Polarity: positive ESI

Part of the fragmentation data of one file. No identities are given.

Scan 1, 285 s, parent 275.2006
275.2007 100

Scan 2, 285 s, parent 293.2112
293.2112 100

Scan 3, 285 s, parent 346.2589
342.2646 1
346.2590 100

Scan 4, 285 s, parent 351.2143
351.2144 100

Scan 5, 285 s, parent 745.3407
745.3407 100

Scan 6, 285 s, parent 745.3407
73.0611 100
87.0785 38
97.9655 41
146.1514 40
732.6051 54
745.3322 85

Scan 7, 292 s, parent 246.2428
246.2428 100

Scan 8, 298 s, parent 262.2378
262.2379 100

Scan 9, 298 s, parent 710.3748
710.3751 100

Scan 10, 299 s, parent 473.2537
473.2536 100

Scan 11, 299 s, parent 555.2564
555.2567 100

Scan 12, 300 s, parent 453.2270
453.2269 100

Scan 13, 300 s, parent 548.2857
548.2857 100

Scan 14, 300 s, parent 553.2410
553.2408 100

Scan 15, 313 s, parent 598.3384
598.3387 100

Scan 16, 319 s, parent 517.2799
517.2799 100

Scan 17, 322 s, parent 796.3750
796.3749 100

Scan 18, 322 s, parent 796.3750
111.0807 27
141.1270 19
209.0962 63
227.1065 74
249.1282 16
391.2605 23
427.2849 100
459.5187 17
531.2928 39
753.9500 16

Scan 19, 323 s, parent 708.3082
708.3081 100

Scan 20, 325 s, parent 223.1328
223.1330 100

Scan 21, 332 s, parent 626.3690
626.3690 100

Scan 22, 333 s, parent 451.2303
451.2303 100

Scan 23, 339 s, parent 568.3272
568.3271 100

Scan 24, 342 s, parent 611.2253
611.2253 100

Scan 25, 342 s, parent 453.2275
453.2277 100

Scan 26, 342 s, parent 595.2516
595.2518 100

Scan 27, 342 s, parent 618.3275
618.3276 100

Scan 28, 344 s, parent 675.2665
675.2665 100

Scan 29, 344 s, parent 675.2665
83.9974 5
116.8460 4
272.0388 5
325.7567 5
353.0122 5
675.2670 100

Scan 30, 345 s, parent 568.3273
568.3274 100

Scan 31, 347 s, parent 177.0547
177.0547 100

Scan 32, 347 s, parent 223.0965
223.0965 100

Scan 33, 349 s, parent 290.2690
290.2690 100

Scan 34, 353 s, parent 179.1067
179.1067 100

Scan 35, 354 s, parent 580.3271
580.3272 100

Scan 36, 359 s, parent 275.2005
275.2006 100

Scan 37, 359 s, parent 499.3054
499.3055 100

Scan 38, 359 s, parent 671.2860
671.2861 100

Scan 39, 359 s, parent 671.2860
72.2657 18
72.2701 27
96.8317 14
96.8385 43
172.6990 9
604.7501 11
671.2858 100

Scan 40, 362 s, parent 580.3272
580.3273 100

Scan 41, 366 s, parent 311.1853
311.1852 100

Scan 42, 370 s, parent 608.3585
608.3585 100

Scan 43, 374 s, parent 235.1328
235.1329 100

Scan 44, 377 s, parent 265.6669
265.6669 100

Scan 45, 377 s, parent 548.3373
548.3375 100

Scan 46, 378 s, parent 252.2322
252.2322 100

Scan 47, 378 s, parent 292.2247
292.2246 100

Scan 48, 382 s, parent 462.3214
462.3214 100

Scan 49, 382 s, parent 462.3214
57.0708 33
95.9864 16
128.0739 17
141.1267 20
143.8919 14
209.0951 98
227.1065 100
249.1270 22
391.2605 26

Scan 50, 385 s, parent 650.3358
650.3359 100

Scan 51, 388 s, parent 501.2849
501.2849 100

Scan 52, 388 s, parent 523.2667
523.2667 100

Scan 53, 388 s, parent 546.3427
546.3425 100

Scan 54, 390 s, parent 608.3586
608.3588 100

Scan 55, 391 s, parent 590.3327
590.3327 100

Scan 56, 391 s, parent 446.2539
446.2538 100

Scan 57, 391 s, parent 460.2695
460.2694 100

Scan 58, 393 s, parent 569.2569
569.2568 100

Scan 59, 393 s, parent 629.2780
629.2780 100

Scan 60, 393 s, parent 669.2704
669.2703 100

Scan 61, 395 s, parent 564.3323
564.3324 100

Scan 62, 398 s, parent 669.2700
669.2701 100

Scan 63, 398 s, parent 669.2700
96.9045 8
111.0809 17
111.1394 9
156.9927 11
207.0986 18
267.0666 29
366.0952 11
669.2708 100

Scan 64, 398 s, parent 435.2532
435.2530 100

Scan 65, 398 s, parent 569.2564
569.2561 100

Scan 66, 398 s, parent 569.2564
93.0706 6
111.0809 100
147.0807 6
171.0808 5
225.1275 38
249.1278 7
251.1447 4
267.1390 5
277.1227 6
435.2535 16

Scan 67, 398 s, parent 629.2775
629.2772 100

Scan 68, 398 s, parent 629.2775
111.0810 100
147.0811 13
175.1526 8
215.0497 7
225.1277 24
267.1350 10
277.1224 7
340.3741 8
435.2546 18
495.2739 12

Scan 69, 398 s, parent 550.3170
550.3170 100

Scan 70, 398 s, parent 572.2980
572.2977 100

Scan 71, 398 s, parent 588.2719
588.2716 100

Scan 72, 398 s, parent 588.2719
72.0100 4
114.1121 4
191.0914 5
201.2346 4
486.7190 4
547.4905 5
588.2728 100

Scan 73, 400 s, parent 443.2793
443.2793 100

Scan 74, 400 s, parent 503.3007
503.3006 100

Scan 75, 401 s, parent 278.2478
278.2478 100

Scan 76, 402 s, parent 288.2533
288.2533 100

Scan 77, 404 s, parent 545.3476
545.3477 100

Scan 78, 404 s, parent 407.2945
407.2945 100

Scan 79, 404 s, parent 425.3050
425.3050 100

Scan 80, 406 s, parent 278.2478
278.2478 100

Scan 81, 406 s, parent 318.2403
318.2403 100

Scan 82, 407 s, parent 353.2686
353.2686 100

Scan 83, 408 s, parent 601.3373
601.3372 100

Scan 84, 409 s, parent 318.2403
318.2403 100

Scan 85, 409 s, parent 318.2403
72.4485 2
74.1473 3
96.8358 3
111.4439 2
128.6452 2
143.6190 2
204.5675 2
241.6780 2
268.1297 2
318.2401 100

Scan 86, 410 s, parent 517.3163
517.3163 100

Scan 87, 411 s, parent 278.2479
278.2478 100

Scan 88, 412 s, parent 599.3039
599.3040 100

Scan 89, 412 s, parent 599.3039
53.0591 22
111.0802 34
171.0809 46
255.3062 20
265.1583 96
267.1746 39
325.1795 100
405.2766 32

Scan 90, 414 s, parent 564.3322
564.3322 100

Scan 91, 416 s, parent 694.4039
694.4034 100

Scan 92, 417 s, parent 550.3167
550.3168 100

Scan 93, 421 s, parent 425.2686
425.2686 100

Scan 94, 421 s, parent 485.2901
485.2900 100

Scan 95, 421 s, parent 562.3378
562.3379 100

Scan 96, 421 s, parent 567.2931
567.2932 100

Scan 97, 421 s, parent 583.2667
583.2669 100

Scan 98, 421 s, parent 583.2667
58.3517 9
64.1269 9
74.1549 12
96.8361 22
118.8921 11
179.9742 10
181.2373 9
257.6252 11
453.6344 10
583.2672 100

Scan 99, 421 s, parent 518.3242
518.3242 100

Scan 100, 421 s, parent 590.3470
590.3468 100

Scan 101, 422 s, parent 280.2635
280.2635 100

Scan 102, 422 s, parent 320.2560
320.2561 100

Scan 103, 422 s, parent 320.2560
64.0083 2
74.1472 3
75.7504 2
77.7871 2
96.8362 4
99.7107 2
107.0463 2
128.7015 2
241.5107 2
320.2561 100

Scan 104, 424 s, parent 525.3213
525.3213 100

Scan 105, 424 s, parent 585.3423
585.3423 100

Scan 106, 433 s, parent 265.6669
265.6668 100

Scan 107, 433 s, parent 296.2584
296.2584 100

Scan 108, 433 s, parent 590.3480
590.3481 100

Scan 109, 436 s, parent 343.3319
343.3320 100

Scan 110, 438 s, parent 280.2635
280.2636 100

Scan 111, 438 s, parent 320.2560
320.2561 100

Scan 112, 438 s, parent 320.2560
72.7195 2
96.8355 3
101.0577 1
316.9778 1
320.2560 100

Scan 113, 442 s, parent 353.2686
353.2686 100

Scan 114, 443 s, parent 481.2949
481.2950 100

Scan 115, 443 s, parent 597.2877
597.2882 100

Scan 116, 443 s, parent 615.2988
615.2988 100

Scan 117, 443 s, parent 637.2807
637.2806 100

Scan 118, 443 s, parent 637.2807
129.8962 6
135.0808 5
242.0281 8
314.1992 7
577.2510 8
637.2822 100
